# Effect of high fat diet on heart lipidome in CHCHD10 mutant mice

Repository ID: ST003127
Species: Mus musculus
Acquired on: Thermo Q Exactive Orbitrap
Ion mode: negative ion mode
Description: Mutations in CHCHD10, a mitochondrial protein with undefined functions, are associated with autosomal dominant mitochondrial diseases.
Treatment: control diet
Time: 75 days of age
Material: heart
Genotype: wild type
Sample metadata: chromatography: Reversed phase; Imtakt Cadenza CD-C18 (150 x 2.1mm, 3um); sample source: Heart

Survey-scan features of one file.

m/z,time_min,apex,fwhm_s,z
347.1131,1.98,4.0e5,6,-
618.9775,1.98,3.9e5,6,-
513.9617,1.98,3.8e5,5,-
491.9337,1.98,3.7e5,5,-
455.0295,1.98,3.7e5,6,-
603.0007,1.98,3.6e5,5,-
670.8793,1.98,3.5e5,5,-
454.9016,1.98,3.5e5,7,-
283.1138,1.98,3.4e5,7,-
743.9431,1.98,3.4e5,5,-
376.9945,1.98,3.3e5,6,-
656.0241,1.98,3.3e5,6,-
375.8915,1.98,3.2e5,6,-
361.0206,1.98,3.2e5,6,-
509.9431,1.98,3.1e5,7,-
522.8890,1.98,3.1e5,7,-
350.9916,1.98,3.1e5,5,-
671.9980,1.98,3.1e5,6,-
362.9080,1.98,3.0e5,6,-
258.0751,1.98,2.9e5,6,-
672.8771,1.98,2.9e5,3,-
333.9772,1.98,2.8e5,8,-
444.9824,1.98,2.8e5,7,-
539.9655,1.98,2.8e5,6,-
329.0865,1.98,2.7e5,10,-
493.9313,1.98,2.6e5,5,-
366.9653,1.98,2.6e5,7,-
346.9337,1.98,2.5e5,6,-
428.8982,1.98,2.5e5,7,-
491.9806,1.98,2.5e5,6,-
365.8628,1.98,2.4e5,5,-
587.0276,1.98,2.4e5,3,-
462.0583,1.98,2.3e5,6,-
460.9562,1.98,2.3e5,6,-
341.0063,1.98,2.3e5,3,-
376.0204,1.98,2.2e5,6,-
476.0059,1.98,2.2e5,6,-
434.8433,1.98,2.1e5,5,-
314.0988,1.98,2.1e5,12,-
446.0844,1.98,2.0e5,8,-
529.9355,1.98,2.0e5,6,-
688.8494,1.98,2.0e5,6,-
406.0198,1.98,2.0e5,7,-
535.9088,1.98,2.0e5,6,-
365.9911,1.98,2.0e5,5,-
618.0675,1.98,1.9e5,6,-
420.9055,1.98,1.9e5,7,-
256.0499,1.98,1.9e5,10,-
468.1397,1.98,1.8e5,8,-
477.9950,1.98,1.8e5,6,-
475.9566,1.98,1.8e5,7,-
469.0472,1.98,1.8e5,8,-
318.0033,1.98,1.8e5,8,-
222.0985,1.98,1.8e5,6,-
348.9700,1.98,1.7e5,7,-
224.9591,1.98,1.7e5,5,-
449.0313,1.98,1.7e5,5,-
554.9647,1.98,1.6e5,7,-
305.0474,1.98,1.6e5,6,-
424.0560,1.98,1.6e5,6,-
338.9916,1.98,1.6e5,6,-
672.9815,1.98,1.6e5,7,-
453.0736,1.98,1.6e5,6,-
581.8404,1.98,1.6e5,5,-
337.0535,1.98,1.6e5,7,-
607.9523,1.98,1.5e5,6,-
461.0844,1.98,1.5e5,6,-
567.9028,1.98,1.5e5,7,-
553.9320,1.98,1.4e5,8,-
728.0153,1.98,1.4e5,3,-
282.0115,1.98,1.4e5,8,-
430.9339,1.98,1.3e5,6,-
538.8628,1.98,1.3e5,6,-
325.0323,1.98,1.3e5,6,-
376.0086,1.98,1.3e5,5,-
368.0267,1.98,1.2e5,8,-
657.0062,1.98,1.2e5,6,-
368.9628,1.98,1.2e5,6,-
834.9678,1.98,1.2e5,5,-
394.1028,1.98,1.0e5,7,-
482.1041,1.98,6.2e4,7,-
385.1480,2.00,6.1e5,7,-
259.9403,2.00,5.7e5,9,-
411.9930,2.00,5.6e5,6,-
451.9457,2.00,5.2e5,7,-
543.0627,2.00,5.1e5,6,-
630.1219,2.00,5.0e5,6,-
662.0230,2.00,4.8e5,6,-
759.9168,2.00,4.8e5,5,-
721.9607,2.00,4.7e5,5,-
303.0504,2.00,4.5e5,6,-
384.0376,2.00,4.5e5,8,-
335.0613,2.00,4.4e5,7,-
410.1274,2.00,4.4e5,6,-
414.0704,2.00,4.4e5,7,-
389.1317,2.00,4.4e5,8,-
699.9790,2.00,4.3e5,6,-
421.9944,2.00,4.2e5,8,-
493.9684,2.00,4.2e5,7,-
505.1068,2.00,4.1e5,6,-
